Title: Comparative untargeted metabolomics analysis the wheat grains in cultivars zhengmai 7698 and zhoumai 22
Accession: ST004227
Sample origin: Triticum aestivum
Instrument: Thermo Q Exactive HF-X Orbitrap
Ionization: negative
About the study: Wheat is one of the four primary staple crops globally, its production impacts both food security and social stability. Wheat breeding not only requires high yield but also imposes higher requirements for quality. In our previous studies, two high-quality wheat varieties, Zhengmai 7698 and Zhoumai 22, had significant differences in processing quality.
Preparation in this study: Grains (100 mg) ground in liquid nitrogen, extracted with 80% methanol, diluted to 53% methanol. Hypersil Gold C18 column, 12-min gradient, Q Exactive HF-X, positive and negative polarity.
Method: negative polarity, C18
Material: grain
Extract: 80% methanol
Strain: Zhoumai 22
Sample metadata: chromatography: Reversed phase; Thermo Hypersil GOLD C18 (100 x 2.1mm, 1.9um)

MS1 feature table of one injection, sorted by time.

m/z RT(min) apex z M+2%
311.098 1.37 2.2e6 - -
134.784 1.37 2.0e6 - -
531.203 1.37 1.8e6 - -
475.150 1.37 1.8e6 - -
274.104 1.37 1.5e6 - -
663.173 1.38 8.1e6 1 -
1025.296 1.38 7.0e6 1 -
578.194 1.38 4.6e6 - -
486.147 1.38 3.1e6 - -
691.185 1.38 2.7e6 - -
831.262 1.38 2.1e6 - -
166.017 1.38 2.0e6 - -
154.998 1.38 1.9e6 - -
307.080 1.39 6.9e6 - -
337.078 1.39 5.9e6 - -
203.019 1.39 5.9e6 - -
561.168 1.39 5.1e6 - -
193.071 1.39 5.0e6 - -
544.144 1.39 4.9e6 - -
113.023 1.39 4.8e6 - -
204.087 1.39 4.4e6 - -
341.219 1.39 4.3e6 - -
203.103 1.39 3.5e6 - -
144.029 1.39 2.8e6 - -
218.066 1.39 2.7e6 - -
851.227 1.39 2.6e6 - -
741.230 1.39 2.6e6 - -
131.034 1.39 2.4e6 - -
1208.360 1.39 2.3e6 - -
372.094 1.39 2.3e6 - -
195.033 1.39 2.2e6 - -
300.990 1.39 2.2e6 - -
267.080 1.39 2.0e6 - -
134.787 1.39 1.8e6 - -
116.034 1.39 1.7e6 - -
345.049 1.39 1.6e6 - -
1205.359 1.39 9.8e6 - -
281.088 1.39 8.7e6 - -
327.093 1.39 7.7e6 1 -
221.542 1.39 5.4e6 - -
119.034 1.39 4.7e6 - -
177.040 1.39 4.0e6 - -
300.993 1.39 2.6e6 - -
693.257 1.39 2.2e6 - -
371.119 1.39 2.1e6 - -
290.088 1.39 1.8e6 - -
115.924 1.39 1.8e6 - -
119.032 1.39 1.6e6 - -
967.318 1.39 1.5e6 - -
289.069 1.39 1.3e6 - -
1151.372 1.40 9.9e6 - -
323.028 1.40 7.1e6 - -
740.248 1.40 5.9e6 - -
610.192 1.40 5.7e6 - -
188.056 1.40 5.0e6 - -
648.199 1.40 4.6e6 - -
308.072 1.40 3.8e6 - -
688.172 1.40 3.2e6 - -
648.247 1.40 3.1e6 - -
533.172 1.40 3.1e6 - -
217.035 1.40 3.0e6 - -
605.158 1.40 2.8e6 - -
331.067 1.40 2.6e6 - -
160.061 1.40 2.5e6 - -
163.024 1.40 2.4e6 - -
383.119 1.40 2.2e6 - -
313.114 1.40 2.2e6 - -
522.177 1.40 2.1e6 - -
1188.351 1.40 2.0e6 - -
216.051 1.40 1.9e6 - -
152.985 1.40 1.9e6 - -
151.006 1.40 1.8e6 - -
611.145 1.40 1.8e6 - -
125.790 1.40 1.8e6 - -
179.051 1.40 1.8e6 - -
112.040 1.40 1.7e6 - -
1197.378 1.40 1.5e6 - -
671.205 1.41 9.5e6 1 -
445.120 1.41 9.4e6 - -
729.232 1.41 9.3e6 1 -
111.926 1.41 7.7e6 - -
810.247 1.41 7.5e6 1 -
1129.368 1.41 7.2e6 1 -
607.172 1.41 7.1e6 1 -
655.209 1.41 6.8e6 - -
471.135 1.41 6.4e6 - -
272.089 1.41 6.4e6 - -
850.226 1.41 6.4e6 - -
873.273 1.41 5.9e6 1 -
653.215 1.41 5.8e6 - -
461.151 1.41 5.8e6 - -
645.189 1.41 5.5e6 1 -
1331.434 1.41 5.3e6 1 41
589.162 1.41 5.2e6 - -
145.013 1.41 4.9e6 - -
933.293 1.41 4.8e6 1 -
323.098 1.41 4.8e6 - -
111.928 1.41 4.6e6 - -
695.189 1.41 4.3e6 - -
1035.325 1.41 4.2e6 - -
